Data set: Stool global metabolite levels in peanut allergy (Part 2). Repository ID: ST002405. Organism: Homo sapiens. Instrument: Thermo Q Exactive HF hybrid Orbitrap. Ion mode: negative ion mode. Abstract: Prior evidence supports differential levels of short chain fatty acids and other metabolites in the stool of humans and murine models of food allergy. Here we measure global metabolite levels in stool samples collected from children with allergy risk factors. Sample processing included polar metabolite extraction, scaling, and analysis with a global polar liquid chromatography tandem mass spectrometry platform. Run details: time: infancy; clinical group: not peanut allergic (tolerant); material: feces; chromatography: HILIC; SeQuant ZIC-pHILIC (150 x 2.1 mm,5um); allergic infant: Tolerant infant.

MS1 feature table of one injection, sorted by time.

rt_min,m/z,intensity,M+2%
8.89,387.202,8.6e4,-
8.89,283.039,7.0e4,-
8.89,133.050,6.2e4,-
8.89,123.901,4.6e4,-
8.89,96.976,4.3e4,-
8.92,133.050,6.1e4,-
8.94,187.036,2.5e5,-
8.94,193.097,1.0e5,-
8.94,360.177,9.1e4,-
8.94,128.395,7.1e4,-
8.94,115.039,4.4e4,-
8.96,267.051,3.2e5,-
8.96,535.109,2.8e5,-
8.96,202.072,2.4e5,-
8.96,245.114,2.2e5,-
8.96,162.077,2.2e5,-
8.96,145.061,1.9e5,-
8.96,384.151,1.2e5,-
8.96,219.098,1.2e5,-
8.96,204.030,7.5e4,-
8.96,145.050,6.2e4,-
8.96,87.008,4.8e4,-
8.96,424.146,4.5e4,-
8.99,217.108,1.3e5,-
8.99,102.055,8.6e4,-
8.99,254.078,6.9e4,-
8.99,127.039,6.5e4,-
8.99,103.039,6.2e4,-
8.99,158.045,6.0e4,-
8.99,233.078,4.6e4,-
9.01,102.055,8.6e4,-
9.03,536.113,8.2e4,-
9.03,179.100,7.7e4,-
9.03,142.050,6.4e4,-
9.03,458.131,5.6e4,-
9.03,113.024,5.4e4,-
9.03,91.039,4.7e4,-
9.03,135.044,4.7e4,-
9.03,103.998,4.5e4,-
9.03,359.128,4.5e4,-
9.03,131.071,4.3e4,-
9.03,225.099,4.2e4,-
9.03,248.077,4.0e4,-
9.05,400.146,3.4e5,-
9.05,204.087,2.8e5,-
9.05,166.054,2.5e5,-
9.05,260.089,1.2e5,-
9.05,151.039,8.6e4,-
9.05,103.039,4.9e4,-
9.05,157.025,4.7e4,-
9.05,359.230,4.6e4,-
9.07,111.019,1.0e5,-
9.07,189.077,8.9e4,-
9.07,132.030,7.6e4,-
9.07,220.028,7.5e4,-
9.07,96.969,6.4e4,-
9.09,323.098,1.4e5,-
9.09,267.553,6.6e4,-
9.09,129.019,4.8e4,-
9.09,276.072,4.1e4,-
9.11,293.114,1.3e5,-
9.11,179.012,8.6e4,-
9.11,194.068,7.1e4,-
9.11,95.979,6.7e4,-
9.11,322.114,5.6e4,-
9.11,159.029,5.0e4,-
9.11,248.059,4.9e4,-
9.11,91.039,4.9e4,-
9.11,401.149,4.8e4,-
9.11,135.044,4.3e4,-
9.13,206.067,1.2e5,-
9.13,173.045,6.0e4,-
9.13,189.051,4.8e4,-
9.13,113.024,4.5e4,-
9.13,258.182,4.4e4,-
9.18,244.094,3.0e5,12
9.18,520.219,2.0e5,-
9.18,282.084,4.4e4,-
9.18,154.061,4.3e4,-
9.18,178.034,4.1e4,-
9.21,262.093,1.3e5,-
9.21,116.048,1.2e5,-
9.21,215.140,6.2e4,-
9.21,431.083,6.1e4,-
9.21,387.188,5.2e4,-
9.21,242.078,4.9e4,-
9.23,155.001,8.0e4,-
9.23,153.039,7.0e4,-
9.23,164.071,4.5e4,-
9.23,259.072,4.3e4,-
9.25,165.076,3.0e5,-
9.25,292.104,2.4e5,-
9.25,504.220,1.2e5,-
9.25,495.183,1.2e5,-
9.25,237.088,7.5e4,-
9.25,133.086,7.0e4,-
9.25,178.034,5.7e4,-
9.25,262.039,5.5e4,-
9.25,142.050,5.5e4,-
9.25,153.028,5.1e4,-
